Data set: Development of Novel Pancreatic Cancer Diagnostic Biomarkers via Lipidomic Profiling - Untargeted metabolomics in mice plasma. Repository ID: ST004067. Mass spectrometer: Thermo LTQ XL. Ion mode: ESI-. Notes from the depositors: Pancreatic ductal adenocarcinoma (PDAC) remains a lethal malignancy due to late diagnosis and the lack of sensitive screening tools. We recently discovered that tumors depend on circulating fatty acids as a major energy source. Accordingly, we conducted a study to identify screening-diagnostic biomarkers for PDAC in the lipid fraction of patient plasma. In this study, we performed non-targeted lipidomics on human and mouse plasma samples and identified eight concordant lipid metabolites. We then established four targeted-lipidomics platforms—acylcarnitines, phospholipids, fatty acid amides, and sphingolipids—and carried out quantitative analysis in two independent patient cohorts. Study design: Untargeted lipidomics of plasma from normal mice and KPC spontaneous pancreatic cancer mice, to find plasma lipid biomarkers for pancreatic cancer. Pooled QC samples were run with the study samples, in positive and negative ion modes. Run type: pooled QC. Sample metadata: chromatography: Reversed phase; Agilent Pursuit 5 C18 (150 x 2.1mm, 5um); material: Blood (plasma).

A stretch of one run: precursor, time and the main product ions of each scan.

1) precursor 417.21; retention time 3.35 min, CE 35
strong (>30%): 289.06 290.17
medium (5-30%): 275.13 275.97 291.09 303.23
weak (<5%): 195.10 238.28 281.24 304.23 331.16 332.12 333.39 348.31 349.13 359.37 370.56 373.22 398.90

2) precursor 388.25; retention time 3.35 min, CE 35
strong (>30%): 319.29 321.40
medium (5-30%): 124.00 234.22 291.26 318.33 320.15 322.44 323.35 325.98 327.47 331.14 332.13 341.31 367.31 369.47 370.54
weak (<5%): 177.61 196.02 201.03 235.23 248.11 251.06 253.05 264.72 274.42 280.41 289.32 303.39 304.12 324.74 343.47 344.58 345.35 352.02 355.15

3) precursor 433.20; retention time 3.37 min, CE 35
strong (>30%): 211.00
medium (5-30%): 152.99 176.97 321.22 365.35
weak (<5%): 124.04 221.11 226.18 296.83 297.95 322.36 330.68 339.90 349.63 364.06 376.45 387.46 389.23 395.06 397.38 401.37 404.60

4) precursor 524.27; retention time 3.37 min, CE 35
strong (>30%): 283.32 327.27
medium (5-30%): 191.14 214.01 229.23 284.37 328.32 397.14 455.34 456.46
weak (<5%): 157.99 196.00 231.21 249.31 255.44 257.13 309.37 388.46 423.60 435.44 457.59 463.98 464.66 477.37 478.45 489.23 491.53 497.20 506.57

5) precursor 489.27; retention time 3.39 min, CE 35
strong (>30%): 283.09
weak (<5%): 205.28 421.08

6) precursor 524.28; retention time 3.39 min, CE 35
strong (>30%): 283.35 327.36
medium (5-30%): 284.36 328.40 388.71 397.29 455.37 456.26 457.33 464.49
weak (<5%): 189.03 191.25 196.15 197.11 204.40 213.15 214.16 229.41 231.36 251.11 255.44 389.32 393.69 399.32 452.26 462.48 466.91 479.66 487.34 504.67 508.81

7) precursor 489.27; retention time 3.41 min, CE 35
strong (>30%): 283.19
weak (<5%): 205.13

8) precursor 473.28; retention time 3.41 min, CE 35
strong (>30%): 205.14 457.44 458.40
medium (5-30%): 267.28 277.31 443.43 459.53
weak (<5%): 189.41 196.40 206.21 268.34 319.45 337.27 340.09 355.19 362.37 373.50 378.52 387.41 401.29 404.50 405.27 414.60 415.53 417.55 426.88 444.50 445.37

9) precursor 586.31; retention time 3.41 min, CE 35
strong (>30%): 526.34
weak (<5%): 301.33 450.47 451.57 452.38 527.51

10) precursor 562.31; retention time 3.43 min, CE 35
strong (>30%): 502.36
weak (<5%): 277.31 493.18 494.40

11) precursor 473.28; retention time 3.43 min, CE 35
strong (>30%): 205.23 277.26 457.43 458.44
medium (5-30%): 206.21 267.26 401.46 404.62 416.45 443.39 459.39
weak (<5%): 189.05 268.26 275.31 336.17 337.26 338.27 347.12 357.15 370.64 373.39 376.45 388.21 405.24 414.23 415.30 426.90 429.16 444.29 455.01 473.44

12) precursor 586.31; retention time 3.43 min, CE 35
strong (>30%): 526.38
medium (5-30%): 452.54
weak (<5%): 255.36 301.35 450.44 451.78 527.42

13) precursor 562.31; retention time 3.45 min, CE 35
strong (>30%): 502.30
weak (<5%): 277.34 494.46

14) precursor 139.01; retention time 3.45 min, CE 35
strong (>30%): 94.07 96.80
medium (5-30%): 69.06 78.76 93.03 110.91 138.93

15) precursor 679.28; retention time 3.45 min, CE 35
strong (>30%): 633.40
medium (5-30%): 611.34
weak (<5%): 542.55 610.54

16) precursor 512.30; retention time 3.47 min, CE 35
strong (>30%): 452.42
weak (<5%): 227.18 375.06 376.14 443.08 445.36 453.42

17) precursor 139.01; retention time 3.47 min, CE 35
strong (>30%): 70.80 97.05 123.97 138.81
medium (5-30%): 57.07 121.06

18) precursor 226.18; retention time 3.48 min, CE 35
strong (>30%): 158.79 181.07 183.06
medium (5-30%): 99.08 137.19 153.05 157.24 168.29 179.16 181.97 197.25 199.03 208.14

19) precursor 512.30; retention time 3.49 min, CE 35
strong (>30%): 452.36

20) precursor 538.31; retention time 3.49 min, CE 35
strong (>30%): 478.37
weak (<5%): 253.26 477.42 479.40

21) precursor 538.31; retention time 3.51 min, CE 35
strong (>30%): 478.39
weak (<5%): 253.22 479.49

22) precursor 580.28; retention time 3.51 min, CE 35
strong (>30%): 346.31 359.38
medium (5-30%): 220.22 347.31 360.13 362.48 363.35 442.93 511.47 520.29 527.41 528.56 529.55 561.52
weak (<5%): 205.00 221.29 233.03 276.14 279.50 295.45 299.36 307.13 345.63 361.84 381.43 402.48 445.08 452.35 480.24 502.60 509.68 512.41 513.53 526.08 534.04 535.85

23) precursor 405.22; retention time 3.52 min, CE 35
strong (>30%): 270.17
medium (5-30%): 226.22 250.07 320.93 336.61 337.41 387.77
weak (<5%): 214.98 221.22 268.27 278.97 286.29 289.27 290.20 308.00 347.87 357.39 358.43 359.05 360.61 361.23 362.59 375.98

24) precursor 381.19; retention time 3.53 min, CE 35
strong (>30%): 363.50
medium (5-30%): 239.03 308.31 312.24 313.22 319.49 320.29 321.35 322.84 324.23 335.33 337.52 348.20 362.84
weak (<5%): 185.06 197.09 201.14 212.19 224.94 237.96 243.87 249.44 250.47 252.39 253.42 269.37 277.33 296.22 297.26 301.59 309.35 325.34 338.18 360.30 364.43 381.47

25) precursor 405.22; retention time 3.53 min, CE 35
strong (>30%): 270.19
medium (5-30%): 226.12 240.17 336.95
weak (<5%): 195.92 201.07 208.30 248.06 263.52 265.42 268.62 271.42 273.21 283.23 286.23 291.25 320.31 346.12 347.42 359.23 360.34 361.19 367.77 369.75 373.70 387.15

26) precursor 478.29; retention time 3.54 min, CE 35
strong (>30%): 253.33 281.25
medium (5-30%): 280.44 409.56
weak (<5%): 242.26 254.38 279.22 282.39 337.26 343.40 351.30 410.73 417.46 419.29 421.60 433.27

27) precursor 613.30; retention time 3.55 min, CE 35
strong (>30%): 477.70 478.49 552.34
medium (5-30%): 281.36 476.40 553.46
weak (<5%): 279.45 280.70

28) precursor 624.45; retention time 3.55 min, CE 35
strong (>30%): 588.70
weak (<5%): 240.86 556.15 564.21

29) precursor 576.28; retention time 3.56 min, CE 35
strong (>30%): 526.44
weak (<5%): 308.77 440.55 451.41 507.41 508.57 515.39 516.55 529.72

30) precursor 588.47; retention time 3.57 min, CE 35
strong (>30%): 411.48 437.48 452.35
medium (5-30%): 453.45 528.40
weak (<5%): 255.26 393.41 494.37 527.72

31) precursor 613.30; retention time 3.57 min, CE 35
strong (>30%): 478.47 552.38
medium (5-30%): 281.36 476.35 477.56 553.39
weak (<5%): 520.50

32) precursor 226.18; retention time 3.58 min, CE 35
strong (>30%): 158.95 163.23 181.13 183.11 197.48
medium (5-30%): 86.88 112.18 115.03 124.90 140.79 165.16 166.96 182.14 185.00 209.21 210.32

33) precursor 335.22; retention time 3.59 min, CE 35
strong (>30%): 96.89 267.01 273.25 291.24 299.44 305.27
medium (5-30%): 112.82 137.98 152.14 187.32 197.86 199.04 249.80 251.47 254.16 254.96 268.25 275.07 276.27 285.54 287.42 307.41 308.16 316.51

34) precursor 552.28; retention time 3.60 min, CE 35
strong (>30%): 502.36
medium (5-30%): 491.50
weak (<5%): 255.18 282.11 283.27 327.38 483.23 485.42 492.59

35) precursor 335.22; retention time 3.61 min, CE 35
strong (>30%): 96.79 227.43 289.88 291.34
medium (5-30%): 138.99 207.21 219.05 238.26 246.31 249.35 251.24 253.90 266.09 267.03 267.99 273.46 274.14 277.21 287.32 292.50 299.35 302.02 305.23 316.09 317.28
weak (<5%): 95.02 97.98 232.13 252.11 255.17 294.38 304.01 307.27

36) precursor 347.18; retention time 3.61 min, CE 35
strong (>30%): 278.20
medium (5-30%): 279.21
weak (<5%): 159.80 303.39 304.26 329.54 332.10

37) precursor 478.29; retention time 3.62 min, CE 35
strong (>30%): 253.24 281.34
medium (5-30%): 254.27 279.31 280.54 282.38
weak (<5%): 196.20 214.12 224.23 242.03 293.38 301.32 337.44 365.61 389.51 409.44 410.46 419.40

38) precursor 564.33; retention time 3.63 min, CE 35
strong (>30%): 504.31
weak (<5%): 279.39

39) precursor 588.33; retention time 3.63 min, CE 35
strong (>30%): 452.36 528.41
medium (5-30%): 411.58 453.40
weak (<5%): 255.27 303.36 437.56

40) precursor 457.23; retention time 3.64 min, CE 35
strong (>30%): 152.90
medium (5-30%): 279.37 321.56 329.30 338.24 388.25 390.39 396.38 397.49 410.64 425.23 441.63
weak (<5%): 150.60 153.98 189.14 190.87 197.25 209.94 234.95 245.13 263.05 282.05 297.44 343.39 358.48 367.48 385.42 389.34 394.51 399.31 412.40 413.38 414.52 421.14 438.51 441.00
